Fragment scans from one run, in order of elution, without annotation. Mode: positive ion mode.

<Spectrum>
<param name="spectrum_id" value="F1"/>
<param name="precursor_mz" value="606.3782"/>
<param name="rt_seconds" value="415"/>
<mz_array>103.0415 103.0738 110.1046 111.0118 131.0688 133.0007 136.0628 145.1004 146.0630 154.9839 156.0475 183.1152 189.1114 199.0727 230.1348 274.1375 277.2147 317.2064 321.0462 321.6734 327.1811 338.2470 349.2561 355.2125 524.7695 559.3204 568.3411 569.6025 570.3649 570.8666 571.3674 571.8639 585.3719 603.3406 604.3956 606.3773</mz_array>
<intensity_array>0.071 0.114 0.083 0.068 0.405 0.070 0.080 0.096 0.068 0.083 0.069 0.067 0.114 0.073 0.068 0.076 0.177 0.076 0.076 0.067 0.092 0.097 0.067 0.109 0.074 0.103 0.070 0.072 0.625 0.176 0.245 0.093 0.076 0.068 0.078 1.000</intensity_array>
</Spectrum>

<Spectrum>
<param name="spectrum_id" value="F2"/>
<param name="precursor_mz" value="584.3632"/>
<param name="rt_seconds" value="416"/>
<mz_array>85.0643 88.0177 103.0738 107.0512 109.1014 131.0697 133.0993 134.1058 140.1135 151.0739 166.1365 168.0664 172.1146 177.1077 213.1584 235.2054 247.1486 259.1513 262.0750 288.1429 289.1730 299.1493 301.1432 317.2065 337.2387 348.1536 448.6855 511.7765 519.3262 548.3510 548.8530 549.3517 549.8528 558.0195 582.4408 584.3611</mz_array>
<intensity_array>0.068 0.055 0.060 0.054 0.059 0.175 0.082 0.058 0.054 0.063 0.054 0.052 0.052 0.068 0.054 0.064 0.097 0.057 0.054 0.064 0.103 0.057 0.075 0.136 0.054 0.057 0.054 0.054 0.073 0.418 0.290 0.096 0.094 0.071 0.125 1.000</intensity_array>
</Spectrum>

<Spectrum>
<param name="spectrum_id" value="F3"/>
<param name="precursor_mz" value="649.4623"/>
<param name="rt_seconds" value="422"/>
<mz_array>125.0960 155.0112 187.1182 234.1602 239.1327 244.0632 251.1975 301.1383 319.2227 335.2180 336.2221 337.2344 338.2413 341.1403 349.2378 350.2412 351.1652 353.1656 353.2002 353.2626 355.2392 360.2566 364.2977 368.2659 370.2575 397.2793 399.2113 413.1818 413.2626 507.3449 563.0172 611.4004 615.3750 639.9526 647.4398 649.4623</mz_array>
<intensity_array>0.033 0.025 0.021 0.019 0.021 0.026 0.029 0.022 0.039 0.102 0.023 0.112 0.029 0.019 0.022 0.024 0.020 0.024 0.023 0.025 0.021 0.020 0.024 0.021 0.019 0.026 0.024 0.021 0.019 0.020 0.020 0.020 0.026 0.019 0.038 1.000</intensity_array>
</Spectrum>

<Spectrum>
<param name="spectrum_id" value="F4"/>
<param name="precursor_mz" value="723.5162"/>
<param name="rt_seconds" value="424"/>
<mz_array>317.2080 319.2240 320.2256 425.2632 427.2183 427.2806 427.3520 428.2839 429.2988 430.3019 447.3108</mz_array>
<intensity_array>0.154 0.590 0.120 0.045 0.046 1.000 0.041 0.482 0.222 0.120 0.046</intensity_array>
</Spectrum>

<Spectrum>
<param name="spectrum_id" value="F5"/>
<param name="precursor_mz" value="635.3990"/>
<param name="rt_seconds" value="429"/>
<mz_array>117.0920 119.0402 121.0660 131.0713 151.0471 153.0867 159.1121 164.0522 194.1059 205.1633 253.1636 255.1539 255.1825 294.2185 298.2354 307.1934 307.2851 313.3247 323.2336 339.2176 341.2133 342.1413 353.2132 366.2166 375.2477 411.1480 436.1750 502.6524 577.3580 599.3836 599.8837 600.3812 619.4081 633.4313 635.3956</mz_array>
<intensity_array>0.275 0.080 0.087 0.276 0.093 0.076 0.078 0.090 0.084 0.077 0.097 0.120 0.083 0.108 0.084 0.128 0.098 0.079 0.098 0.079 0.106 0.078 0.080 0.079 0.095 0.081 0.083 0.093 0.093 0.444 0.303 0.156 0.081 0.172 1.000</intensity_array>
</Spectrum>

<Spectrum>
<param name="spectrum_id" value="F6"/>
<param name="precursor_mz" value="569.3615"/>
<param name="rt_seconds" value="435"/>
<mz_array>99.0797 103.0409 103.0718 109.0650 117.0908 131.0707 139.0731 140.0743 147.0657 157.1300 173.1139 175.1347 218.1006 225.1022 229.1287 231.1342 233.1799 275.0798 277.2205 301.1392 303.1385 313.1974 361.1810 379.2964 387.2447 419.2189 477.2675 533.3408 534.3667 535.3073 535.3823 536.8197 540.3543 566.3539 569.3580</mz_array>
<intensity_array>0.042 0.029 0.037 0.030 0.079 0.095 0.031 0.032 0.037 0.026 0.026 0.035 0.025 0.029 0.027 0.026 0.027 0.030 0.034 0.031 0.058 0.035 0.034 0.026 0.025 0.026 0.067 0.053 0.026 0.045 0.030 0.026 0.061 0.027 1.000</intensity_array>
</Spectrum>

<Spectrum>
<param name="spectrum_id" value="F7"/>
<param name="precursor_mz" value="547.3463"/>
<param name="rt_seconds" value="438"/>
<mz_array>83.0467 95.0869 103.0376 109.1064 115.0080 117.0910 125.0664 136.0374 145.1048 147.1173 149.0211 150.0738 161.0844 175.1279 203.1522 221.0908 233.1454 233.1735 246.1279 247.2050 293.1692 299.1424 309.1442 324.2852 375.2049 387.2671 417.2052 433.2395 491.3092 514.3119 518.4815 518.8249 531.3893 545.3326 545.3651 547.3448</mz_array>
<intensity_array>0.071 0.072 0.088 0.084 0.072 0.115 0.064 0.060 0.066 0.066 0.073 0.064 0.070 0.064 0.060 0.064 0.060 0.144 0.062 0.075 0.070 0.061 0.060 0.063 0.071 0.062 0.067 0.065 0.060 0.067 0.064 0.061 0.061 0.137 0.068 1.000</intensity_array>
</Spectrum>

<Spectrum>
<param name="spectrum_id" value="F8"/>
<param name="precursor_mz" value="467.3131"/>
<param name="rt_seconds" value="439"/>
<mz_array>57.9823 98.9838 99.0788 103.0194 119.0902 123.1176 127.0260 136.0746 147.0812 149.0944 149.1353 151.0746 161.0943 172.0563 179.1077 185.1112 189.0651 196.7768 211.0971 241.2063 249.1468 275.0833 276.1559 292.2170 315.2314 317.2443 318.2516 319.1756 321.1356 337.2281 382.2953 393.2326 464.3086 465.2929 465.3330 467.3127</mz_array>
<intensity_array>0.101 0.122 0.107 0.092 0.094 0.091 0.120 0.141 0.097 0.095 0.116 0.094 0.113 0.098 0.098 0.092 0.092 0.097 0.125 0.092 0.100 0.095 0.123 0.097 0.131 0.144 0.094 0.094 0.097 0.143 0.094 0.094 0.105 0.147 0.271 1.000</intensity_array>
</Spectrum>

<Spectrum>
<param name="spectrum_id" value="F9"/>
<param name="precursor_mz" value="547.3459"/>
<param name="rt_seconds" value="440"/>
<mz_array>85.0644 95.0869 104.0409 110.1026 147.0426 149.0916 157.1248 163.1090 171.1146 184.0824 189.1826 215.1686 229.0446 240.1054 251.1107 254.9317 271.1082 286.2599 297.9883 321.2411 331.2676 346.2758 368.3541 371.2633 387.3181 397.2639 414.3388 419.4002 433.2338 445.0970 493.2260 508.0959 518.3233 518.8349 545.3563 547.3441</mz_array>
<intensity_array>0.113 0.098 0.117 0.097 0.101 0.143 0.120 0.143 0.119 0.106 0.095 0.094 0.094 0.108 0.101 0.101 0.098 0.101 0.143 0.190 0.094 0.133 0.127 0.103 0.100 0.095 0.094 0.111 0.103 0.094 0.100 0.098 0.116 0.168 0.128 1.000</intensity_array>
</Spectrum>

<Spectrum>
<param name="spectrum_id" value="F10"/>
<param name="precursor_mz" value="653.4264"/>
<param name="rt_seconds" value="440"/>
<mz_array>103.0772 105.0797 118.0943 119.0880 131.0701 133.0731 135.0908 144.0662 212.0890 222.1266 259.1644 275.1954 276.0865 313.2017 321.2372 327.1751 331.2291 349.2331 350.2419 353.2001 355.1909 355.2799 356.2030 357.2498 363.1645 371.1855 497.2696 613.8777 617.3993 636.4780 649.8959 650.4188 650.9023 651.4087 651.4443 651.4783</mz_array>
<intensity_array>0.268 0.160 0.157 0.164 1.000 0.149 0.155 0.162 0.147 0.147 0.258 0.174 0.170 0.160 0.302 0.240 0.177 0.226 0.228 0.192 0.208 0.166 0.177 0.194 0.157 0.232 0.151 0.151 0.172 0.145 0.415 0.221 0.192 0.236 0.153 0.340</intensity_array>
</Spectrum>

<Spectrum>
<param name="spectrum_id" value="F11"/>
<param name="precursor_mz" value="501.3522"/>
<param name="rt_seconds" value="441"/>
<mz_array>87.0445 98.9758 110.1067 114.0570 117.0882 121.0637 141.1296 169.1274 175.1391 183.1153 222.1117 230.1078 231.1372 247.0737 250.1770 257.1870 268.1440 280.2707 320.0177 320.2667 321.2359 329.2010 345.1151 349.2563 359.1935 397.2716 397.4499 405.1237 409.2354 412.3137 483.2849 487.3142 498.3294 499.3327 499.3732 501.3515</mz_array>
<intensity_array>0.069 0.073 0.071 0.060 0.106 0.061 0.057 0.059 0.055 0.064 0.056 0.058 0.059 0.066 0.063 0.054 0.057 0.056 0.057 0.056 0.056 0.095 0.057 0.057 0.061 0.087 0.060 0.071 0.058 0.062 0.056 0.059 0.057 0.196 0.169 1.000</intensity_array>
</Spectrum>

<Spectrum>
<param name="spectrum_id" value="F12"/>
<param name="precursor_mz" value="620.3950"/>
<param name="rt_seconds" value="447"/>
<mz_array>125.9909 204.9739 245.9352 269.9371 289.9464 291.9377 292.9220 309.9494 311.9478 321.2394 322.2652 331.9530 333.9499 351.9578 352.9445 353.9587 373.9611 391.9727 393.9693 395.9664 413.9761 415.9724 455.9875 457.9830 475.9942 477.9898 478.9833 540.0056 541.0088 558.0164 559.0143 620.3900</mz_array>
<intensity_array>0.050 0.047 0.046 0.078 0.088 0.044 0.064 0.046 0.045 0.304 0.065 0.111 0.050 0.114 0.041 0.065 0.068 0.046 0.200 0.060 0.209 0.074 0.174 0.078 0.210 0.307 0.057 1.000 0.084 0.358 0.047 0.568</intensity_array>
</Spectrum>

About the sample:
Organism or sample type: Mus musculus
Acquired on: maXis
Time: day after treatment: d15
Treatment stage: Post-treatment
Treatment: drinking water only (control)
Material: feces
Method: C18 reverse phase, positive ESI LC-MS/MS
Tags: Metabolomics
